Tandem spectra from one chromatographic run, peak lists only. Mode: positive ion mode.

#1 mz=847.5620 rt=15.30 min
175.140 / 15
355.227 / 24
382.927 / 12
640.185 / 16
668.185 / 15
765.129 / 12
818.591 / 13
819.464 / 27
843.549 / 16
847.550 / 100

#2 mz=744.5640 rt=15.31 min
256.199 / 4
369.061 / 4
460.298 / 7
519.232 / 8
654.469 / 5
680.463 / 4
695.623 / 5
704.482 / 5
717.451 / 7
744.567 / 100

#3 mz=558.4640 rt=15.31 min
161.033 / 74
287.057 / 100
345.002 / 100
352.874 / 70
365.199 / 81
465.218 / 74
511.966 / 78
518.450 / 93

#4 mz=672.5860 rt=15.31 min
133.094 / 56
240.960 / 53
401.259 / 56
409.278 / 87
410.129 / 45
473.407 / 45
480.300 / 100
599.295 / 49
608.319 / 44
632.480 / 45

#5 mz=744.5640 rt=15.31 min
340.745 / 94
352.178 / 81
421.254 / 78
433.279 / 66
446.272 / 69
453.287 / 66
469.305 / 100
519.837 / 97
542.149 / 91
636.984 / 66

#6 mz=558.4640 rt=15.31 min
133.090 / 100
160.016 / 50
249.110 / 40
250.963 / 34
405.476 / 32
416.245 / 34
434.881 / 40
474.245 / 58

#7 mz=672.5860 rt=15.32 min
222.145 / 65
285.147 / 100
382.242 / 55
444.161 / 38
531.242 / 26
553.727 / 43
554.808 / 27
590.971 / 29
632.475 / 30
670.954 / 27

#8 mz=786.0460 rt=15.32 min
471.954 / 2
612.899 / 2
649.422 / 2
654.987 / 2
660.847 / 2
694.980 / 2
731.148 / 2
764.879 / 4
776.537 / 2
786.051 / 100

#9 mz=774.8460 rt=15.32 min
359.175 / 11
462.226 / 10
558.014 / 9
576.365 / 9
622.940 / 26
672.770 / 8
678.967 / 9
691.520 / 15
734.469 / 13
774.854 / 100

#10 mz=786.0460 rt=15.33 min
380.953 / 2
529.334 / 3
531.030 / 4
549.163 / 3
567.464 / 4
664.393 / 3
703.933 / 5
747.508 / 3
764.840 / 8
786.048 / 100

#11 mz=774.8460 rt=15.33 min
205.152 / 5
233.186 / 10
269.030 / 6
393.181 / 8
523.479 / 8
648.959 / 6
671.375 / 7
692.995 / 12
730.433 / 12
774.849 / 100

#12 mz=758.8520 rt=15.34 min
228.150 / 34
281.048 / 78
281.061 / 100
282.050 / 66
283.051 / 36
296.148 / 45
356.075 / 35
430.102 / 45
516.336 / 37
731.508 / 64

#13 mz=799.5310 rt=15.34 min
415.078 / 8
427.858 / 5
575.378 / 4
592.753 / 4
648.129 / 11
703.467 / 5
759.945 / 6
775.157 / 4
785.731 / 4
799.533 / 100

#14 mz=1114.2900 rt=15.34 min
515.148 / 9
602.890 / 9
648.820 / 7
755.493 / 25
877.263 / 10
1114.274 / 100

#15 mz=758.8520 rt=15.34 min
177.093 / 42
208.972 / 45
257.091 / 32
281.051 / 100
282.052 / 48
283.074 / 37
356.080 / 36
429.086 / 57
460.295 / 69
655.439 / 95

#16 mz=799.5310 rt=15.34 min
301.077 / 3
337.025 / 2
389.306 / 7
441.181 / 2
453.853 / 6
519.205 / 3
545.463 / 2
680.643 / 2
771.557 / 2
799.541 / 100

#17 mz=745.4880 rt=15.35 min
100.114 / 8
157.123 / 8
177.026 / 8
177.106 / 8
393.213 / 11
468.300 / 8
489.328 / 14
524.841 / 10
662.937 / 6
745.487 / 100

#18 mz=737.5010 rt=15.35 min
239.274 / 19
381.296 / 24
393.287 / 23
493.239 / 29
500.103 / 20
507.428 / 26
577.378 / 100
655.970 / 22
656.983 / 25
709.459 / 20

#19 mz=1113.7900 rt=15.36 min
299.095 / 5
431.075 / 5
760.820 / 6
841.594 / 5
858.603 / 6
1014.652 / 6
1030.917 / 5
1113.774 / 100

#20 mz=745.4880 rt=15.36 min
305.173 / 19
347.195 / 19
398.291 / 54
450.823 / 39
461.288 / 20
505.348 / 18
648.433 / 21
667.690 / 19
692.057 / 71
745.483 / 100

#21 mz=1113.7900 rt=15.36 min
289.112 / 54
546.522 / 31
744.724 / 30
751.822 / 33
809.766 / 33
899.551 / 30
966.933 / 30
974.037 / 36
984.922 / 32
1113.801 / 100

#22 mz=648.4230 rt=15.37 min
107.968 / 80
165.116 / 80
183.206 / 100
305.126 / 77
437.785 / 69
491.306 / 71
624.343 / 71
624.982 / 86
635.436 / 69

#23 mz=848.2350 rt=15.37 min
100.113 / 7
116.082 / 6
371.239 / 13
451.056 / 7
564.485 / 14
663.670 / 7
694.407 / 6
695.776 / 8
750.486 / 8
848.224 / 100

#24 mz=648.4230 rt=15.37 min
251.041 / 29
279.085 / 36
380.249 / 100
441.673 / 42

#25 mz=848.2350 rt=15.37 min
159.140 / 7
233.063 / 5
238.177 / 5
553.250 / 4
614.130 / 5
731.835 / 4
782.066 / 4
789.657 / 7
840.998 / 9
848.234 / 100

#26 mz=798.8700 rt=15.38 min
115.071 / 4
275.154 / 3
391.903 / 11
449.280 / 3
461.839 / 4
706.014 / 3
706.505 / 4
725.506 / 3
758.947 / 4
798.865 / 100

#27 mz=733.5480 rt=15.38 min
166.925 / 34
186.124 / 74
306.173 / 43
405.402 / 34
477.318 / 32
483.381 / 70
504.062 / 46
538.805 / 50
653.415 / 45
718.378 / 100

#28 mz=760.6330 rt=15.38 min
186.120 / 20
231.157 / 34
255.099 / 19
283.070 / 22
373.120 / 19
430.114 / 49
507.107 / 27
517.109 / 25
606.734 / 23
760.622 / 100

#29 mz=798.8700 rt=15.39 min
317.040 / 3
389.988 / 3
536.276 / 3
586.242 / 3
648.457 / 5
651.558 / 3
668.431 / 3
746.718 / 4
793.510 / 3
798.866 / 100

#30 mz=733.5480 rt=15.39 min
211.093 / 100
459.270 / 33
478.322 / 27
491.356 / 34
590.242 / 28
605.037 / 30
624.467 / 38
633.268 / 27
673.878 / 51
705.519 / 33

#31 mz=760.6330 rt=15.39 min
323.320 / 84
335.227 / 100
342.011 / 63
397.275 / 98
540.349 / 79
649.117 / 95
677.491 / 95
745.776 / 65
751.816 / 63
756.480 / 70

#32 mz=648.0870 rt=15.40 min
89.066 / 77
157.110 / 100
562.340 / 62
602.186 / 62

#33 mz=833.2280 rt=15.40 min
405.301 / 10
462.080 / 7
592.365 / 5
616.497 / 6
637.439 / 6
731.162 / 6
756.161 / 6
762.582 / 5
775.564 / 11
833.220 / 100

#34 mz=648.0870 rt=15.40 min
187.121 / 57
351.733 / 53
479.060 / 59
566.980 / 71
578.513 / 100
585.179 / 55

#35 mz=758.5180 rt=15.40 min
415.048 / 56
429.086 / 88
432.288 / 54
486.055 / 54
504.116 / 49
515.259 / 59
519.336 / 48
731.470 / 95
737.244 / 63
758.516 / 100

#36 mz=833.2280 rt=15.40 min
401.226 / 12
407.984 / 9
696.913 / 14
712.783 / 14
774.618 / 10
799.083 / 14
805.209 / 11
811.500 / 9
826.043 / 13
833.238 / 100

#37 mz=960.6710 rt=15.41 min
449.029 / 1
475.287 / 1
483.696 / 1
545.133 / 1
568.355 / 1
751.177 / 2
833.262 / 1
916.926 / 1
953.010 / 1
960.665 / 100

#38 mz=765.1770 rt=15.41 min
224.148 / 4
384.329 / 4
393.791 / 4
531.376 / 6
598.328 / 4
635.660 / 7
680.543 / 5
699.094 / 5
751.652 / 4
765.172 / 100

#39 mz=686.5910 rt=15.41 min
115.074 / 6
171.062 / 7
180.098 / 5
302.945 / 5
376.308 / 6
387.912 / 5
429.095 / 6
645.547 / 6
646.151 / 5
686.600 / 100

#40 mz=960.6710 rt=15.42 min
354.921 / 1
635.748 / 1
647.337 / 1
733.683 / 1
814.019 / 1
891.602 / 1
901.664 / 1
917.116 / 2
928.188 / 1
960.663 / 100

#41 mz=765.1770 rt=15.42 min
116.057 / 5
283.266 / 12
313.210 / 5
598.348 / 5
649.171 / 4
679.478 / 6
680.458 / 6
725.627 / 5
763.496 / 5
765.181 / 100

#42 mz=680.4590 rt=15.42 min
215.154 / 81
243.154 / 47
370.157 / 79
402.783 / 63
438.773 / 53
460.304 / 42
489.306 / 42
518.330 / 100
598.961 / 40
680.465 / 53

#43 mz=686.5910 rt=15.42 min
154.042 / 19
194.119 / 26
332.177 / 22
376.313 / 22
376.328 / 100
439.038 / 20
591.896 / 37
641.476 / 22
667.459 / 23
673.312 / 22

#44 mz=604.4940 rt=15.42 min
228.203 / 26
305.282 / 37
326.303 / 74
326.315 / 100
349.141 / 51
349.192 / 42
367.186 / 41
389.254 / 28
437.230 / 60
586.556 / 26

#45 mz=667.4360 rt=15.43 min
226.993 / 24
233.180 / 19
261.078 / 24
311.291 / 26
363.253 / 21
453.153 / 21
609.586 / 34
609.607 / 28
626.533 / 30
667.429 / 100

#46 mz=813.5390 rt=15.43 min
155.102 / 37
361.051 / 16
535.446 / 19
617.857 / 22
682.143 / 17
713.273 / 42
750.860 / 22
751.616 / 21
772.639 / 21
813.536 / 100

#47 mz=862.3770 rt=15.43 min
299.155 / 54
330.288 / 54
428.210 / 70
693.866 / 48
697.113 / 56
741.113 / 100
777.620 / 56
803.521 / 80
852.529 / 72
857.929 / 50

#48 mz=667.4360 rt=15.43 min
174.952 / 44
196.937 / 57
262.878 / 36
365.202 / 52
431.054 / 38
486.188 / 32
603.952 / 33
625.372 / 32
631.568 / 35
667.428 / 100

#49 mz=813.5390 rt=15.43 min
178.105 / 88
458.294 / 62
645.117 / 74
647.605 / 68
687.018 / 100
705.611 / 71
779.999 / 85
786.044 / 65
791.580 / 62
792.490 / 85

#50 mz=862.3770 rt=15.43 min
88.082 / 39
206.142 / 54
244.162 / 38
272.078 / 45
277.903 / 46
638.623 / 38
638.701 / 50
686.870 / 38
836.763 / 100
862.375 / 71

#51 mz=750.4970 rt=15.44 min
206.137 / 1
283.255 / 1
351.853 / 1
437.050 / 1
448.404 / 1
486.055 / 2
661.768 / 1
727.104 / 1
736.997 / 1
750.502 / 100

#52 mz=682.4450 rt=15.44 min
155.103 / 74
329.146 / 70
347.233 / 78
413.310 / 78
513.284 / 74
537.175 / 78
598.210 / 70
609.607 / 100
637.394 / 70
658.227 / 89

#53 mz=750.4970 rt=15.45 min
214.137 / 1
347.208 / 1
451.297 / 1
523.196 / 1
586.712 / 1
618.011 / 1
697.148 / 2
726.550 / 1
741.913 / 1
750.508 / 100

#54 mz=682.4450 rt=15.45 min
111.045 / 56
297.280 / 56
331.336 / 51
383.114 / 100
463.149 / 56
543.440 / 77
556.938 / 67
581.536 / 60
655.406 / 81
670.213 / 56

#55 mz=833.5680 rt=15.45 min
193.089 / 69
209.918 / 31
235.246 / 44
431.075 / 26
485.151 / 29
583.851 / 29
739.395 / 34
767.538 / 26
787.614 / 100
816.974 / 35

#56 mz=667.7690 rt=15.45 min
175.094 / 54
225.112 / 74
297.282 / 47
351.213 / 47
369.227 / 72
451.676 / 67
500.363 / 51
599.155 / 54
612.894 / 67
648.087 / 100

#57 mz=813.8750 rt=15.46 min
345.201 / 6
371.240 / 9
405.071 / 5
414.336 / 7
439.968 / 9
450.281 / 15
524.025 / 5
655.169 / 10
792.539 / 33
813.877 / 100

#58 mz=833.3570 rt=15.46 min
139.107 / 89
191.937 / 82
281.049 / 74
355.067 / 74
550.467 / 82
613.061 / 89
634.404 / 74
676.395 / 76
726.669 / 87
748.600 / 100

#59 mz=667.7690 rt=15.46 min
174.961 / 28
253.161 / 100
278.053 / 31
303.186 / 31
311.284 / 42
429.305 / 28
469.367 / 38
583.365 / 32
639.340 / 37
661.933 / 31

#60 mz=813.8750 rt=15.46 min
113.052 / 3
243.163 / 5
291.220 / 3
369.385 / 6
466.149 / 3
575.901 / 9
644.916 / 4
693.705 / 5
784.550 / 5
813.881 / 100

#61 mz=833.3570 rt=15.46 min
186.128 / 61
221.083 / 43
281.065 / 80
330.725 / 46
403.851 / 34
435.119 / 49
697.780 / 34
701.605 / 43
719.595 / 36
773.999 / 100

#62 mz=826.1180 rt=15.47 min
233.807 / 4
233.921 / 4
269.240 / 5
563.372 / 5
570.545 / 4
607.274 / 6
726.215 / 4
781.100 / 4
808.215 / 7
826.121 / 100

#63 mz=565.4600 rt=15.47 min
289.119 / 55
327.206 / 45
372.025 / 100
442.792 / 38
443.801 / 79
491.225 / 72
496.655 / 60
529.402 / 38
538.220 / 40
548.287 / 38

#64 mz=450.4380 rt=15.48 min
89.081 / 6
152.075 / 9
184.981 / 5
276.133 / 6
306.145 / 5
361.439 / 4
367.061 / 6
368.391 / 100
369.388 / 19
432.356 / 5

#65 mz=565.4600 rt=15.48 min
133.090 / 59
175.955 / 32
195.162 / 37
251.152 / 32
389.259 / 36
442.815 / 100
461.993 / 41
525.239 / 55
554.371 / 75

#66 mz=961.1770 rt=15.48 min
207.141 / 68
275.173 / 100
329.166 / 40
499.112 / 38
549.472 / 47
780.255 / 40
835.946 / 45
891.356 / 85
903.075 / 49
943.093 / 47

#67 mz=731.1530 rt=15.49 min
115.080 / 11
323.050 / 22
402.901 / 13
473.969 / 11
592.372 / 12
603.389 / 12
650.996 / 11
729.014 / 13
729.332 / 11
731.144 / 100

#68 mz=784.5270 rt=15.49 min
59.036 / 3
214.159 / 3
269.965 / 3
409.255 / 3
518.060 / 3
527.851 / 6
671.430 / 3
746.618 / 3
756.511 / 3
784.528 / 100

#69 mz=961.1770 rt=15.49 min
159.070 / 88
213.008 / 34
339.184 / 51
361.211 / 32
513.281 / 49
574.823 / 59
579.568 / 100
679.982 / 37
699.954 / 32
869.935 / 28

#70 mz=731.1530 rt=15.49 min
168.147 / 4
216.040 / 4
351.037 / 4
433.056 / 4
503.309 / 4
531.760 / 6
582.881 / 5
599.443 / 3
645.430 / 5
731.155 / 100

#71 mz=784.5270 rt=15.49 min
407.218 / 2
410.993 / 2
453.263 / 2
592.477 / 2
641.922 / 3
703.943 / 3
762.741 / 4
769.922 / 3
770.413 / 2
784.528 / 100

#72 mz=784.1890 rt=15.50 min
255.209 / 27
289.231 / 25
304.046 / 30
482.061 / 40
583.472 / 26
593.612 / 41
667.412 / 24
697.600 / 25
734.638 / 100
742.689 / 30

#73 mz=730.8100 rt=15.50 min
116.089 / 58
195.003 / 51
235.984 / 49
375.218 / 35
447.281 / 46
571.223 / 47
596.017 / 65
607.403 / 37
642.949 / 100
680.478 / 49

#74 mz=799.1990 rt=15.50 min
379.921 / 4
533.448 / 5
540.147 / 5
695.448 / 3
703.625 / 5
711.882 / 5
712.642 / 3
738.263 / 4
774.426 / 3
799.205 / 100

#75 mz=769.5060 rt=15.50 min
516.957 / 30
529.057 / 42
565.955 / 30
567.549 / 30
577.238 / 27
625.159 / 29
657.921 / 33
683.085 / 30
750.485 / 100
763.423 / 59

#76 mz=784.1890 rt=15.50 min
115.078 / 6
173.165 / 17
335.206 / 5
457.868 / 12
641.637 / 16
647.827 / 7
700.379 / 8
717.400 / 4
759.713 / 5
784.195 / 100

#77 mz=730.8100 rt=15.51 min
275.755 / 40
337.701 / 50
465.336 / 37
476.346 / 37
492.165 / 46
543.352 / 38
563.986 / 98
599.506 / 71
709.450 / 38
713.619 / 100

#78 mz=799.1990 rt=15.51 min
117.091 / 4
399.337 / 5
407.310 / 3
438.234 / 3
491.310 / 3
617.889 / 5
733.134 / 6
758.926 / 4
791.429 / 3
799.208 / 100

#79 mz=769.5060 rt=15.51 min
238.914 / 5
243.025 / 6
397.080 / 5
403.202 / 5
414.822 / 5
677.399 / 5
686.426 / 6
713.969 / 7
723.503 / 6
769.511 / 100

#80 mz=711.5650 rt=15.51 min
157.089 / 25
158.960 / 24
199.136 / 22
214.133 / 18
440.395 / 23
497.282 / 36
609.398 / 19
610.412 / 54
666.435 / 32
666.465 / 100

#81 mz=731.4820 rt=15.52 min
127.081 / 3
157.103 / 6
185.113 / 5
219.137 / 3
236.129 / 3
452.298 / 5
495.989 / 7
558.357 / 3
649.938 / 3
731.486 / 100

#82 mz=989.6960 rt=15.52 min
327.148 / 17
327.170 / 10
417.300 / 14
571.502 / 15
715.389 / 13
750.440 / 18
784.209 / 12
915.356 / 16
985.056 / 24
989.695 / 100

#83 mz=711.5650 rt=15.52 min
376.336 / 24
535.724 / 35
553.352 / 24
609.397 / 23
610.382 / 35
628.959 / 37
666.458 / 100
666.497 / 24
693.375 / 23
707.441 / 38

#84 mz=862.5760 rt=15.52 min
189.112 / 7
198.135 / 6
378.290 / 11
491.136 / 7
523.474 / 6
616.471 / 8
811.531 / 6
812.273 / 16
839.536 / 13
862.573 / 100

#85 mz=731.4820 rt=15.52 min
165.095 / 4
393.286 / 4
551.708 / 7
574.474 / 6
621.339 / 8
647.204 / 8
673.430 / 12
686.482 / 4
703.460 / 7
731.490 / 100

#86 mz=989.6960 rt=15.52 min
414.038 / 4
543.273 / 5
723.252 / 11
752.458 / 5
897.993 / 4
920.987 / 5
928.874 / 4
948.946 / 10
989.687 / 100

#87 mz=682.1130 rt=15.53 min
120.971 / 8
241.164 / 6
262.831 / 4
342.901 / 4
601.013 / 4
609.409 / 5
637.366 / 16
656.288 / 4
665.458 / 4
682.122 / 100

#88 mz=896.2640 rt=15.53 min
187.050 / 44
235.121 / 39
235.181 / 20
566.718 / 18
616.178 / 34
765.162 / 35
773.506 / 73
799.472 / 21
857.620 / 22
896.273 / 100

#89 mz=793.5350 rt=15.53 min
129.095 / 14
130.102 / 10
132.090 / 13
336.698 / 14
590.928 / 12
640.953 / 14
645.202 / 12
711.944 / 10
772.482 / 10
793.543 / 100

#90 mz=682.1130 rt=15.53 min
99.080 / 3
184.113 / 5
269.295 / 4
335.709 / 2
387.284 / 5
431.208 / 2
498.984 / 2
598.127 / 2
670.359 / 2
682.122 / 100

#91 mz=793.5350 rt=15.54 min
130.120 / 28
132.088 / 38
132.101 / 30
291.223 / 26
311.181 / 28
616.424 / 27
651.465 / 25
680.454 / 35
770.205 / 100
793.533 / 88

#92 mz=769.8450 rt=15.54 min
109.075 / 11
239.204 / 12
281.051 / 10
309.200 / 6
634.924 / 6
662.099 / 7
685.416 / 10
706.115 / 9
737.151 / 6
769.852 / 100

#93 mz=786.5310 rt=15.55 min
124.088 / 100
125.091 / 11
551.313 / 5
607.399 / 18
608.381 / 10
663.460 / 31
664.456 / 13
675.533 / 6
713.563 / 15
786.541 / 16

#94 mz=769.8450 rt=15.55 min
108.075 / 4
408.243 / 4
440.312 / 4
504.001 / 16
663.465 / 5
685.420 / 6
685.457 / 6
687.438 / 4
701.404 / 5
769.850 / 100

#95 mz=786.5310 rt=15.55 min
124.086 / 100
125.073 / 8
125.092 / 10
484.434 / 7
607.384 / 14
607.404 / 25
608.356 / 8
608.395 / 12
663.452 / 33
664.465 / 13

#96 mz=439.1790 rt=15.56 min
215.078 / 11
251.054 / 3
327.080 / 100
327.117 / 3
357.162 / 4
371.169 / 4
376.992 / 3
383.136 / 19
383.161 / 7
384.151 / 10

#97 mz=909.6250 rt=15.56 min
124.088 / 15
247.140 / 9
247.166 / 100
247.183 / 14
248.171 / 9
356.074 / 12
430.092 / 12
584.386 / 9
881.919 / 10
904.250 / 13

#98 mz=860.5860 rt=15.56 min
198.132 / 100
198.190 / 8
261.173 / 9
493.071 / 7
574.590 / 7
704.479 / 7
723.521 / 7
742.949 / 6
783.656 / 9
860.588 / 7

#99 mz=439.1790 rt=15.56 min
133.089 / 5
255.059 / 9
327.076 / 100
327.092 / 60
327.108 / 14
328.076 / 23
328.098 / 13
383.141 / 67
384.161 / 10
408.213 / 8

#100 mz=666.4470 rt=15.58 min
367.863 / 23
496.273 / 24
553.342 / 100
553.362 / 19
554.343 / 94
561.799 / 35
609.401 / 90
609.424 / 21
610.373 / 17
610.420 / 25

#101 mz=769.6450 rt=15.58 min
381.106 / 17
477.316 / 19
583.656 / 21
685.422 / 100
685.459 / 37
686.432 / 25
686.461 / 15
697.704 / 25
749.392 / 23
750.522 / 17

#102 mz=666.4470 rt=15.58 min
351.227 / 21
497.283 / 85
553.321 / 35
553.345 / 43
554.332 / 59
554.351 / 48
609.400 / 52
609.420 / 23
610.399 / 100
610.418 / 50

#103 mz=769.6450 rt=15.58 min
91.052 / 17
108.081 / 38
388.230 / 20
389.254 / 20
663.417 / 20
685.425 / 100
685.461 / 35
686.440 / 83
686.951 / 30
687.437 / 32

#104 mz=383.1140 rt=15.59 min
98.984 / 5
112.112 / 6
153.070 / 11
215.033 / 7
231.093 / 9
305.157 / 6
327.081 / 100
327.096 / 25
328.073 / 8
328.089 / 14

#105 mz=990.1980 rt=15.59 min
211.156 / 3
245.070 / 2
327.146 / 2
327.177 / 3
673.576 / 2
703.833 / 4
760.605 / 4
818.223 / 3
971.613 / 2
990.185 / 100

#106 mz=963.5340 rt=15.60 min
301.076 / 46
302.089 / 7
302.214 / 5
392.076 / 3
685.437 / 100
685.463 / 20
685.488 / 5
686.438 / 39
687.458 / 4
963.525 / 24

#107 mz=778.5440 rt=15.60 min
81.057 / 8
100.086 / 10
116.085 / 9
116.107 / 100
285.108 / 10
337.137 / 9
478.395 / 14
518.245 / 11
733.500 / 12
752.218 / 14

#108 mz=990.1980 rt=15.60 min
688.143 / 44
704.796 / 48
712.480 / 100
770.824 / 40
773.246 / 66
838.908 / 42
884.269 / 47
908.992 / 61
929.125 / 48
972.779 / 52

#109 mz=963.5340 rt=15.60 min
301.074 / 37
302.070 / 5
302.080 / 9
452.174 / 5
685.438 / 100
686.430 / 12
686.456 / 11
862.594 / 3
875.501 / 5
963.523 / 17

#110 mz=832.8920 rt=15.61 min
115.081 / 9
155.185 / 10
413.055 / 10
482.329 / 14
526.332 / 6
567.941 / 13
612.089 / 6
725.469 / 7
812.737 / 7
832.896 / 100

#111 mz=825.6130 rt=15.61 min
269.815 / 6
369.867 / 5
664.455 / 6
668.127 / 10
712.871 / 9
736.620 / 5
778.560 / 5
804.788 / 6
809.791 / 12
825.613 / 100

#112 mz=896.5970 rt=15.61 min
136.126 / 7
234.143 / 65
341.343 / 10
685.445 / 15
686.471 / 20
812.885 / 7
860.668 / 9
867.908 / 8
884.501 / 11
896.597 / 100

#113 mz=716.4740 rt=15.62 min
101.060 / 6
236.124 / 6
272.172 / 6
295.223 / 4
301.276 / 5
301.904 / 4
604.415 / 6
645.359 / 7
687.593 / 5
716.475 / 100

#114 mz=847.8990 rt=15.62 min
175.137 / 5
185.117 / 5
185.126 / 7
186.153 / 6
186.220 / 4
428.189 / 6
686.123 / 4
686.414 / 5
796.029 / 6
847.905 / 100

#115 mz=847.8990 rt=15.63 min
101.061 / 10
183.159 / 16
185.121 / 10
185.137 / 7
273.146 / 8
282.251 / 10
298.023 / 8
810.053 / 10
839.787 / 12
847.896 / 100

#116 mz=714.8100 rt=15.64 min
205.152 / 100
247.009 / 48
389.272 / 47
438.803 / 62
449.303 / 62
453.291 / 47
510.325 / 69
539.853 / 57
551.512 / 76
697.547 / 47

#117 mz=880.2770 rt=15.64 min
217.082 / 53
219.117 / 36
361.222 / 40
504.000 / 39
511.187 / 36
616.155 / 100
667.815 / 75
833.241 / 49
844.091 / 60
865.073 / 57

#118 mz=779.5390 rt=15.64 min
115.127 / 27
116.108 / 59
133.898 / 17
303.210 / 15
472.252 / 19
610.860 / 22
762.784 / 100
774.855 / 16
779.527 / 85
779.547 / 30

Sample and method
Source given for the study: cover crops
Preparation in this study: Root exudates analyzed by UPLC coupled to Xevo G2-XS Q-TOF mass spectrometer in fast DDA mode.
Sample: material: root exudate
Data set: CoverCrop RootExudates LCMS/MS DDA
Repository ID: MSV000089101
